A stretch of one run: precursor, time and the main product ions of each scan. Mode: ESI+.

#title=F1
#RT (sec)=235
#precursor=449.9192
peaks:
* 70.0679|214
* 72.0833|200
* 84.0832|160
* 120.0828|841
* 129.1041|999
* 143.1197|317
* 186.1259|356
* 199.1091|438
* 217.1355|847
* 227.1051|950
* 245.1304|256
* 258.1479|250
* 276.1581|147
* 326.1728|282

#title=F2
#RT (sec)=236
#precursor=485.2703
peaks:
* 86.0985|204
* 130.0524|113
* 148.0616|369
* 155.0832|479
* 183.1165|144
* 200.1408|113
* 211.1104|138
* 228.1368|621
* 247.1316|126
* 256.1314|208
* 284.1265|999
* 285.1301|146
* 369.2184|190
* 397.2108|216

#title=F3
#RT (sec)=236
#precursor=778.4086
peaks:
* 201.1262|517
* 244.1318|999
* 687.3984|632
* 687.9016|549
* 688.3970|273
* 693.3997|255
* 697.3812|277
* 702.4053|828
* 702.9038|735
* 703.4045|412
* 751.3910|460
* 751.8921|411
* 769.4015|265
* 778.4059|513

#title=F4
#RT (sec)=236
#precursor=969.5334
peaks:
* 228.1376|155
* 284.1268|295
* 327.2048|93
* 369.2188|88
* 397.2123|374
* 398.2139|90
* 496.2820|267
* 610.3243|136
* 643.3356|999
* 644.3372|311
* 723.4092|245
* 724.4124|97
* 822.4748|115
* 969.5344|533

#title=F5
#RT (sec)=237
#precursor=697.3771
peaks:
* 175.1194|180
* 201.1241|575
* 229.1188|191
* 477.7909|156
* 491.7879|208
* 492.2897|148
* 534.3331|249
* 534.8349|145
* 591.3765|148
* 628.4152|182
* 648.3886|999
* 648.8900|874
* 649.3924|301
* 697.3769|684

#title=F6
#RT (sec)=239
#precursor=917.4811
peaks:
* 226.1180|265
* 355.1606|449
* 454.2278|392
* 455.2328|105
* 585.3231|999
* 586.3257|369
* 633.2870|134
* 732.3553|126
* 833.4368|111
* 863.4465|244
* 864.4503|116
* 899.4728|144
* 900.4737|103
* 917.4789|163

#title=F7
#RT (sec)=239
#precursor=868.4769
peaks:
* 147.0774|84
* 198.1237|56
* 216.1243|61
* 226.1175|243
* 244.1287|999
* 245.1313|73
* 265.1537|64
* 293.1482|89
* 311.1935|57
* 389.1835|112
* 504.2460|200
* 520.2760|475
* 521.2729|137
* 524.3159|64

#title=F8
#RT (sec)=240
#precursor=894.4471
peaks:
* 148.0601|97
* 155.0812|130
* 213.1598|84
* 247.1288|335
* 256.1288|128
* 284.1241|865
* 285.1262|127
* 369.2130|197
* 397.2076|539
* 398.2111|135
* 468.2805|89
* 496.2764|272
* 643.3286|999
* 644.3320|353

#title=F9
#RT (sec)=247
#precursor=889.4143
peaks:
* 169.0966|275
* 202.0818|269
* 235.0940|495
* 256.1279|270
* 331.1252|269
* 349.1342|363
* 534.2191|352
* 605.2075|417
* 605.2528|526
* 622.2290|460
* 690.3464|340
* 718.3381|999
* 719.3391|517
* 832.3706|517

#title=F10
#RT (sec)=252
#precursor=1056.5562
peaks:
* 284.1234|356
* 369.2141|144
* 397.2077|452
* 398.2126|95
* 496.2756|269
* 610.3174|187
* 625.3181|209
* 709.3868|211
* 710.3884|81
* 838.4287|107
* 843.4451|999
* 844.4482|427
* 845.4498|94
* 1056.5547|841

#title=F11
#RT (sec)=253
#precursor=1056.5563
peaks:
* 186.1240|111
* 284.1231|276
* 397.2083|403
* 398.2125|121
* 496.2759|319
* 610.3204|135
* 625.3185|183
* 709.3885|209
* 712.3535|110
* 838.4346|121
* 843.4451|999
* 844.4478|459
* 845.4453|109
* 1056.5555|662

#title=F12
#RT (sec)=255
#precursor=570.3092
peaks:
* 120.0810|999
* 121.0839|100
* 129.1036|229
* 141.1019|130
* 169.0965|186
* 186.1242|102
* 199.1078|144
* 217.1349|260
* 219.1485|700
* 227.1037|391
* 240.1329|106
* 245.1281|128
* 247.1446|247
* 326.1709|186

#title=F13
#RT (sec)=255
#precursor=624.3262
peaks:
* 477.9881|42
* 540.0059|103
* 558.0158|37
* 622.0282|999

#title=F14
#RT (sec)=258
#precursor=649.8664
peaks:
* 101.0723|180
* 136.0762|999
* 137.0795|116
* 183.1494|120
* 231.1709|189
* 235.1447|173
* 263.1395|113
* 264.1351|111
* 314.6710|159
* 339.2019|325
* 435.2429|129
* 483.2600|118
* 513.2706|111
* 531.2815|160

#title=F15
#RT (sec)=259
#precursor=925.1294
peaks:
* 120.0803|52
* 147.0789|44
* 244.1292|320
* 245.1277|32
* 296.1599|58
* 324.1584|30
* 341.1816|999
* 342.1832|178
* 395.2307|56
* 488.2550|40
* 526.2742|44
* 673.3440|38

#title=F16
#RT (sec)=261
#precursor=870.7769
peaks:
* 120.0814|68
* 147.0761|81
* 244.1297|387
* 245.1310|72
* 341.1817|999
* 342.1860|244
* 343.1898|43
* 367.2305|37
* 395.2295|69
* 488.2452|42
* 526.2686|80
* 693.8337|42
* 694.3531|38
* 798.9092|52

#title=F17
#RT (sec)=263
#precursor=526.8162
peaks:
* 70.0671|462
* 127.0864|427
* 155.0824|512
* 183.1493|819
* 211.1437|349
* 342.2036|872
* 342.2342|299
* 342.7036|470
* 390.7290|757
* 391.2313|344
* 404.7260|999
* 405.2288|621
* 410.2508|406
* 467.2731|386

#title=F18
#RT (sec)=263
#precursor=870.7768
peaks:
* 120.0811|96
* 147.0787|66
* 239.0675|45
* 244.1286|337
* 245.1314|105
* 341.1817|999
* 342.1856|217
* 395.2293|90
* 463.1729|54
* 467.1404|52
* 526.2689|113
* 527.2729|41
* 673.3466|48
* 798.9037|64

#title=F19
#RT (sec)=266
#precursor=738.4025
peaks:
* 185.0920|176
* 217.1344|220
* 226.1547|255
* 231.1706|251
* 233.0953|226
* 263.1389|999
* 410.2087|176
* 443.7323|164
* 500.2744|229
* 515.2797|161
* 615.3547|194
* 615.8557|192
* 630.3605|199
* 630.8613|188

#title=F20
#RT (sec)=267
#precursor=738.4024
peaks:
* 217.1341|313
* 226.1551|275
* 231.1702|343
* 233.0957|287
* 263.1387|999
* 395.2058|252
* 410.2114|269
* 443.7342|214
* 500.2747|280
* 500.7755|218
* 515.2807|246
* 615.8570|223
* 630.3600|254
* 630.8637|214

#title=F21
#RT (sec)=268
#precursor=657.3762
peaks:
* 183.1497|470
* 211.1444|408
* 231.1707|999
* 395.2063|769
* 395.7080|397
* 410.2117|527
* 419.2169|677
* 443.7323|451
* 458.7385|457
* 467.7435|445
* 500.2747|605
* 500.7763|387
* 515.2798|462
* 524.2842|394

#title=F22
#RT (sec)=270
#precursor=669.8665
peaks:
* 86.0977|388
* 143.1172|261
* 198.1239|202
* 226.1189|536
* 228.1330|197
* 244.0936|282
* 355.1607|999
* 356.1641|194
* 426.2338|195
* 454.2290|744
* 455.2331|209
* 567.3143|225
* 587.3419|244
* 668.3665|993

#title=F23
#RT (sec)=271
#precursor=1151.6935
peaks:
* 410.2535|16
* 411.2576|7
* 682.3904|10
* 1134.6656|6
* 1151.6923|999

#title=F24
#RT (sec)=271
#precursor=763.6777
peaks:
* 120.0816|999
* 129.1022|303
* 216.0988|296
* 226.1186|258
* 245.1867|258
* 354.2134|307
* 524.3201|199
* 530.2912|188
* 632.3752|275
* 632.8782|220
* 643.3753|249
* 681.9083|235
* 682.4120|261
* 751.0796|244

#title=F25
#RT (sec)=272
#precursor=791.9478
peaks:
* 101.0722|216
* 120.0818|999
* 129.1012|229
* 226.1187|306
* 227.1015|494
* 245.1849|497
* 326.1716|386
* 342.1812|254
* 354.2154|247
* 455.2646|320
* 475.2212|564
* 583.3242|564
* 688.9166|270
* 738.4535|285

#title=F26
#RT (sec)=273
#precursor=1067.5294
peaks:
* 227.1023|182
* 279.1352|268
* 326.1700|286
* 491.2495|999
* 492.2540|314
* 493.2470|249
* 523.2555|241
* 570.2886|158
* 735.3708|879
* 736.3730|375
* 983.4872|193
* 1013.4965|328
* 1014.4964|251
* 1049.5144|182

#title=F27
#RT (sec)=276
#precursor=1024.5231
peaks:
* 120.0820|124
* 244.1306|249
* 296.1566|104
* 323.1722|336
* 392.1911|325
* 395.2294|156
* 410.2036|281
* 491.2625|273
* 509.2720|138
* 526.2684|131
* 543.3149|175
* 640.3649|999
* 641.3669|352
* 673.3403|149

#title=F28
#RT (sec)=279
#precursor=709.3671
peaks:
* 199.1076|399
* 216.1240|181
* 227.1028|999
* 228.1079|197
* 249.1266|315
* 279.1700|219
* 307.1640|274
* 325.1772|178
* 326.1710|369
* 342.1812|473
* 455.2658|515
* 475.2219|635
* 583.3232|955
* 584.3273|394

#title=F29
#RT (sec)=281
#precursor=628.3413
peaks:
* 150.0581|431
* 171.1487|357
* 199.1082|315
* 199.1447|186
* 227.1032|506
* 245.1292|182
* 249.1261|218
* 342.1810|410
* 427.2712|175
* 455.2648|494
* 472.2912|200
* 475.2216|234
* 583.3239|999
* 584.3260|319

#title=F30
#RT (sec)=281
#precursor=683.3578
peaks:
* 86.0985|236
* 101.0727|216
* 120.0816|999
* 183.1504|446
* 211.1448|143
* 229.1546|222
* 245.1289|180
* 245.1846|333
* 261.1570|199
* 441.3049|155
* 443.2096|212
* 478.7283|209
* 487.7331|180
* 565.2258|194

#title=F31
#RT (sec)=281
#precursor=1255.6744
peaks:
* 455.2635|258
* 475.2199|114
* 583.3248|633
* 584.3254|199
* 603.2795|142
* 653.4058|108
* 682.3939|139
* 781.4575|882
* 782.4614|325
* 1057.5374|924
* 1058.5359|488
* 1059.5448|234
* 1106.6118|135
* 1255.6744|999

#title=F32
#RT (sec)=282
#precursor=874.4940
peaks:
* 120.0811|999
* 169.1349|564
* 185.1649|725
* 197.1292|398
* 213.1599|595
* 226.1195|292
* 233.1661|269
* 245.1861|652
* 310.2141|298
* 354.2132|267
* 524.3202|331
* 649.3494|298
* 673.3580|256
* 744.0800|228

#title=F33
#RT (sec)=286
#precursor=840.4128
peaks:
* 120.0820|186
* 136.0775|157
* 199.1083|351
* 217.1333|146
* 227.1015|999
* 245.1261|140
* 265.1542|346
* 298.1761|223
* 326.1704|512
* 471.2285|172
* 491.2493|798
* 492.2502|369
* 735.3631|144
* 736.3814|132

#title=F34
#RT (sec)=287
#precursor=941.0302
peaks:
* 211.1446|571
* 231.1710|694
* 331.0925|619
* 336.1196|767
* 338.1340|701
* 348.1191|658
* 366.1300|999
* 384.1399|822
* 441.3086|999
* 913.5131|836
* 914.0172|860
* 931.5225|751
* 932.0250|780
* 941.0276|976

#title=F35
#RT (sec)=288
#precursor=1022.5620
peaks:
* 370.1403|324
* 400.1506|366
* 441.3071|441
* 499.1828|535
* 529.1932|701
* 980.0388|387
* 980.5403|425
* 981.0430|292
* 995.0441|972
* 995.5458|999
* 996.0489|750
* 996.5498|329
* 1013.5584|343
* 1022.5635|420

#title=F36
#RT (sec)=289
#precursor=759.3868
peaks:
* 166.0852|134
* 199.1080|327
* 217.1346|97
* 227.1027|999
* 228.1060|109
* 245.1288|94
* 265.1552|253
* 298.1775|121
* 326.1709|473
* 471.2227|122
* 491.2497|532
* 492.2548|173
* 712.3646|87
* 747.3830|117

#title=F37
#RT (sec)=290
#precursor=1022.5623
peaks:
* 370.1405|473
* 400.1500|534
* 441.3080|635
* 499.1828|642
* 511.1816|337
* 529.1934|935
* 980.0403|351
* 980.5396|384
* 995.0447|922
* 995.5457|999
* 996.0475|747
* 996.5496|350
* 1013.5577|330
* 1022.5623|412

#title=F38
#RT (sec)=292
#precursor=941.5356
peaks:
* 136.0763|674
* 169.1335|184
* 181.0975|426
* 197.1287|171
* 211.1441|181
* 231.1708|188
* 292.1294|999
* 293.1331|167
* 421.1718|695
* 422.1756|181
* 441.3069|288
* 730.3771|213
* 731.4546|169
* 941.5349|706

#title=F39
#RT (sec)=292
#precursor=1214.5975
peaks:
* 326.1721|186
* 327.1706|170
* 396.1892|154
* 426.2036|237
* 471.2221|163
* 491.2496|790
* 492.2537|280
* 570.2925|162
* 670.3239|200
* 735.3701|999
* 736.3730|469
* 806.4104|263
* 1160.5682|213
* 1214.6002|170

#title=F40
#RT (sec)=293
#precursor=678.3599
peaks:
* 120.0815|173
* 166.0867|222
* 199.1078|459
* 227.1026|999
* 228.1060|138
* 265.1545|228
* 326.1710|311
* 359.7057|131
* 491.2499|293
* 522.3188|130
* 550.3135|175
* 593.3549|183
* 621.3497|708
* 622.3538|287

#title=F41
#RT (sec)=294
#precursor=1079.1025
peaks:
* 355.1652|344
* 357.1806|698
* 367.1641|600
* 385.1765|727
* 441.3063|845
* 483.2239|348
* 513.2324|593
* 612.2647|699
* 624.2670|332
* 642.2761|999
* 1051.5839|833
* 1052.0869|887
* 1052.5865|658
* 1075.5316|424

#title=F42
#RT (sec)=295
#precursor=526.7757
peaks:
* 120.0816|999
* 121.0850|112
* 166.0862|293
* 169.0971|183
* 199.1080|215
* 217.1333|380
* 219.1494|358
* 227.1028|446
* 245.1276|322
* 247.1440|215
* 318.1815|103
* 326.1701|121
* 374.1708|92
* 471.2216|110

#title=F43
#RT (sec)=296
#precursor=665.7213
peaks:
* 70.0672|216
* 86.0974|632
* 136.0768|985
* 169.1323|515
* 183.1490|295
* 197.1273|286
* 230.1133|390
* 231.1698|706
* 249.1590|999
* 258.1083|607
* 277.1548|521
* 292.1281|418
* 405.2127|725
* 534.2541|448

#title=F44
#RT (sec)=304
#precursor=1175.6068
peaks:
* 120.0812|52
* 147.0775|46
* 203.1028|175
* 216.0994|65
* 231.0963|166
* 244.1288|312
* 318.1293|57
* 341.1816|999
* 342.1851|176
* 395.2262|56
* 446.1871|53
* 488.2492|67
* 526.2695|59
* 533.2148|54

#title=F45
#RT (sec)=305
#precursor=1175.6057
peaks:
* 120.0810|73
* 203.1029|118
* 231.0970|160
* 244.1289|251
* 245.1292|70
* 296.1609|58
* 341.1817|999
* 342.1844|136
* 395.2295|65
* 488.2520|58
* 526.2745|54
* 533.2180|58
* 628.2957|54
* 673.3400|56

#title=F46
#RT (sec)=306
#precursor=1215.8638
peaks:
* 120.0824|276
* 169.1341|125
* 231.1704|175
* 244.1286|196
* 341.1815|999
* 342.1844|187
* 395.2267|187
* 441.3064|210
* 526.2689|193
* 527.2783|163
* 673.3395|138
* 730.9525|177
* 731.4528|174
* 1151.6919|195

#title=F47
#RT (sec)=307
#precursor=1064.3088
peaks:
* 86.0979|94
* 120.0811|171
* 136.0757|121
* 169.1333|95
* 173.1284|135
* 197.1299|95
* 201.1244|83
* 231.1725|103
* 244.1295|310
* 245.1317|83
* 341.1820|999
* 342.1856|235
* 428.2126|91
* 730.9481|94

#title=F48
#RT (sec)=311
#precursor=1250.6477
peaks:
* 203.1032|294
* 216.0991|154
* 231.0983|428
* 318.1273|129
* 323.1708|165
* 410.2017|150
* 428.1857|126
* 428.2122|145
* 446.1881|124
* 491.2626|130
* 533.2206|132
* 543.3138|194
* 640.3644|999
* 641.3705|360

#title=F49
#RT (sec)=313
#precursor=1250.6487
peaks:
* 197.1263|111
* 203.1037|285
* 216.0969|145
* 231.0970|359
* 318.1330|146
* 323.1703|138
* 392.1929|116
* 410.2039|172
* 491.2663|123
* 533.2167|144
* 628.2953|102
* 640.3674|999
* 641.3713|350
* 787.4335|112

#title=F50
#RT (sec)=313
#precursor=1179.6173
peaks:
* 120.0825|309
* 136.0760|175
* 197.1297|217
* 226.1201|175
* 231.1012|231
* 323.1745|241
* 392.1901|255
* 395.2280|306
* 410.2032|277
* 491.2605|240
* 526.2675|237
* 640.3666|999
* 641.3650|204
* 673.3347|185

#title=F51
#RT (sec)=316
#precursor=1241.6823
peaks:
* 441.3061|933
* 649.3236|759
* 730.9503|999
* 731.4549|686
* 734.3755|753
* 807.9061|615
* 864.4493|716
* 864.9536|673
* 920.9907|714
* 921.4924|617
* 1131.0725|730
* 1131.5717|739
* 1151.6945|964
* 1152.6946|764

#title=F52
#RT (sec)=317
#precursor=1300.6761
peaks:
* 203.1029|753
* 216.0982|426
* 231.0990|999
* 318.1307|355
* 428.1761|327
* 446.1856|320
* 491.2567|345
* 583.3235|444
* 622.3572|471
* 638.3472|430
* 646.3026|354
* 840.4770|829
* 841.4856|393
* 1300.6747|331

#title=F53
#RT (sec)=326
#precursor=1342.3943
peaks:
* 136.0781|175
* 226.1166|131
* 227.1021|234
* 326.1718|338
* 455.2666|143
* 475.2218|999
* 476.2247|266
* 583.3226|655
* 584.3274|258
* 638.3505|237
* 1032.6088|251
* 1033.6050|196
* 1057.5365|332
* 1058.5466|206

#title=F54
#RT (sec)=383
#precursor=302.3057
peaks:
* 88.0784|57
* 106.0884|47
* 258.2811|48
* 284.2956|212
* 302.3040|999

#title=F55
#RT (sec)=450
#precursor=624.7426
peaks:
* 455.9878|31
* 475.9933|34
* 477.9896|43
* 540.0057|122
* 558.0166|43
* 622.0289|999
* 623.0325|158

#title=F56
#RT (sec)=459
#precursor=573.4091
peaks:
* 89.0612|407
* 102.0692|95
* 124.0814|172
* 133.0858|999
* 144.0773|170
* 155.0983|183
* 166.0903|81
* 177.1118|473
* 178.1145|78
* 221.1414|155
* 289.1614|132
* 333.1896|207
* 377.2167|118
* 419.2241|87

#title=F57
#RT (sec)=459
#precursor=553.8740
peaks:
* 89.0613|456
* 124.0814|108
* 133.0875|999
* 144.0781|225
* 155.1046|80
* 166.0892|133
* 169.1953|93
* 177.1138|342
* 221.1377|134
* 289.1609|154
* 333.1896|244
* 375.1974|75
* 377.2157|165
* 551.3529|78

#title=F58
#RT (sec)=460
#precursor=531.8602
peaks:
* 87.0461|157
* 89.0610|715
* 102.0693|221
* 124.0815|148
* 133.0866|999
* 144.0782|284
* 146.0950|180
* 177.1138|360
* 221.1368|138
* 289.1615|167
* 333.1885|343
* 375.1984|189
* 377.2141|153
* 525.2811|108

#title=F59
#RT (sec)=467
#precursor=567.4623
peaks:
* 135.0037|53
* 282.2791|85
* 295.2246|999
* 296.2274|226
* 297.2310|44
* 299.3087|44
* 310.3123|116
* 311.3076|53

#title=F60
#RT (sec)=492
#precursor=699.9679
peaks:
* 89.0622|410
* 133.0865|999
* 144.0760|613
* 166.0910|419
* 177.1131|603
* 184.0735|760
* 188.1078|341
* 333.1871|347
* 377.2136|580

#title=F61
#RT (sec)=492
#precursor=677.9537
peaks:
* 89.0611|509
* 124.0819|192
* 133.0863|999
* 144.0761|579
* 166.0932|252
* 177.1109|648
* 188.1058|155
* 221.1363|230
* 377.2127|182

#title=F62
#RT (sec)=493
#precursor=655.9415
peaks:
* 89.0606|552
* 124.0820|181
* 133.0859|987
* 144.0778|420
* 177.1117|999
* 188.1028|185
* 216.7537|196
* 221.1368|270
* 333.1920|225
* 365.1070|284
* 377.2109|225

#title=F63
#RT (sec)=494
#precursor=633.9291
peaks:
* 80.0555|153
* 89.0605|801
* 133.0854|999
* 144.0755|357
* 166.0891|192
* 177.1124|623
* 188.1043|259
* 289.1654|287
* 333.1853|264
* 377.2143|299
* 419.2252|173
* 463.2521|144

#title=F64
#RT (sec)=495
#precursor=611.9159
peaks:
* 89.0609|674
* 133.0861|999
* 144.0785|545
* 155.1000|176
* 166.0935|159
* 177.1139|555
* 221.1386|131
* 289.1599|135
* 333.1845|318
* 377.2114|143
* 463.2587|160

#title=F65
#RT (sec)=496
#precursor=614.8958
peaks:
* 144.0791|82
* 177.1120|57
* 333.1859|61
* 614.8933|999

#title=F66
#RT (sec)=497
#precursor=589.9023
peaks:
* 89.0624|383
* 102.0677|206
* 133.0875|499
* 177.1132|232
* 333.1843|150
* 587.5453|999

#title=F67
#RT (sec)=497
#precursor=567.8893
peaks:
* 89.0621|682
* 102.0690|222
* 133.0860|999
* 144.0756|326
* 155.0994|175
* 177.1123|719
* 243.1426|177
* 281.2990|229
* 282.2855|844
* 309.3287|186
* 310.3114|878
* 311.3156|222
* 333.1947|299
* 377.2093|303

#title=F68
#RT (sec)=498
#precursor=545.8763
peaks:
* 89.0612|229
* 133.0865|999
* 177.1128|489
* 333.1845|179
* 365.1063|128
* 377.2124|137

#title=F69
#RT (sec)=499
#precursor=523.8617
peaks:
* 89.0617|812
* 133.0846|999
* 177.1139|699
* 385.2566|384

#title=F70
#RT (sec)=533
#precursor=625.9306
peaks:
* 393.9739|34
* 477.9865|36
* 478.9914|47
* 540.0038|78
* 541.0080|89
* 542.0161|37
* 558.0216|35
* 559.0155|32
* 622.0294|277
* 623.0320|999
* 624.0289|178

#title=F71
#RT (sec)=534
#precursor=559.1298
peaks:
* 223.0664|68
* 225.0530|59
* 226.0406|26
* 227.0364|32
* 285.0110|75
* 287.0067|45
* 288.0217|29
* 299.0670|47
* 300.0589|42
* 301.0584|75
* 302.0590|40
* 356.0727|43
* 357.0699|103
* 559.1307|999

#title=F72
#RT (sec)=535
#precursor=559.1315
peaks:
* 223.0658|115
* 224.0617|37
* 225.0435|128
* 226.0413|73
* 227.0380|51
* 285.0064|57
* 287.0086|80
* 299.0609|77
* 300.0607|42
* 301.0528|94
* 356.0714|66
* 357.0716|141
* 358.0800|47
* 559.1302|999

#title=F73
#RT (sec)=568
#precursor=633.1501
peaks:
* 223.0640|54
* 224.0659|45
* 225.0493|35
* 285.0093|42
* 287.0075|44
* 299.0618|44
* 300.0688|34
* 301.0606|46
* 355.0695|47
* 356.0692|54
* 357.0655|87
* 358.0699|37
* 361.0250|37
* 633.1513|999

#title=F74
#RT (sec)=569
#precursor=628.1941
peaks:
* 149.0468|156
* 223.0639|481
* 225.0428|313
* 281.0497|110
* 285.0102|435
* 286.0092|111
* 299.0631|523
* 300.0640|151
* 355.0700|999
* 356.0711|357
* 357.0670|207
* 359.0279|193
* 371.1048|217
* 429.0893|102

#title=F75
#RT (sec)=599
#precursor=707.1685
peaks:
* 184.0737|71
* 223.0627|18
* 285.0103|22
* 286.0117|12
* 299.0698|23
* 355.0668|16
* 356.0702|25
* 357.0714|27
* 358.0683|18
* 360.0341|14
* 361.0214|17
* 362.0263|13
* 365.1079|53
* 707.1671|999

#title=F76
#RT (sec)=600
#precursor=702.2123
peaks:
* 184.0741|284
* 223.0662|164
* 225.0410|282
* 226.0441|159
* 285.0100|202
* 299.0637|610
* 355.0675|999
* 356.0710|222
* 357.0719|147
* 359.0304|513
* 365.1079|396
* 371.1021|205
* 373.0798|145
* 429.0881|180

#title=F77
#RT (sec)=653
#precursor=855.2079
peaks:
* 365.1031|126
* 855.2050|999

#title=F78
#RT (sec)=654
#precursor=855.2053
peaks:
* 295.8928|25
* 299.0610|24
* 355.0721|47
* 356.0701|23
* 365.1068|55
* 855.2052|999

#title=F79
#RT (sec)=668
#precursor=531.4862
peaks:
* 135.0023|58
* 152.9676|54
* 365.1062|529
* 366.1093|144
* 531.4843|999

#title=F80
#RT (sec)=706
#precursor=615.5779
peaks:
* 104.0076|42
* 135.0038|71
* 195.9748|72
* 237.9826|79
* 365.1084|106
* 615.5797|999

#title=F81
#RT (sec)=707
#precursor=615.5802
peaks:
* 87.9778|58
* 135.0035|106
* 152.9668|55
* 173.9888|47
* 195.9714|57
* 237.9809|63
* 295.8938|47
* 365.1032|125
* 615.5794|999

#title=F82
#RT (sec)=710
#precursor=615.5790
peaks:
* 135.0055|64
* 152.9685|29
* 195.9718|25
* 210.9293|21
* 216.0072|21
* 237.9847|23
* 282.9427|20
* 365.1055|72
* 615.5804|999

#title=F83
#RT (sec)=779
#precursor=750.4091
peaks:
* 237.9849|57
* 295.8949|109
* 317.8821|68
* 365.1052|208
* 368.9503|55
* 709.3840|999
* 710.3860|523
* 711.3783|674
* 712.3812|198

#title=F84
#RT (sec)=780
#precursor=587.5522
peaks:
* 135.0029|60
* 152.9692|40
* 173.9924|36
* 195.9682|106
* 237.9857|32
* 253.9302|29
* 264.9814|29
* 295.8986|47
* 365.1081|138
* 366.1097|38
* 368.9512|56
* 587.5493|999

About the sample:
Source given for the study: food fermentation metagenome
MS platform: maXis
Sample: extract: ethanol; treatment: fermented with yogurt culture; material: yogurt (milk with yogurt culture); method: C18 RP-UHPLC, positive mode, Bruker maXis Impact
Dataset: Qiime2 Metabolomics Plugin - Tutorial - Longitudinal Data
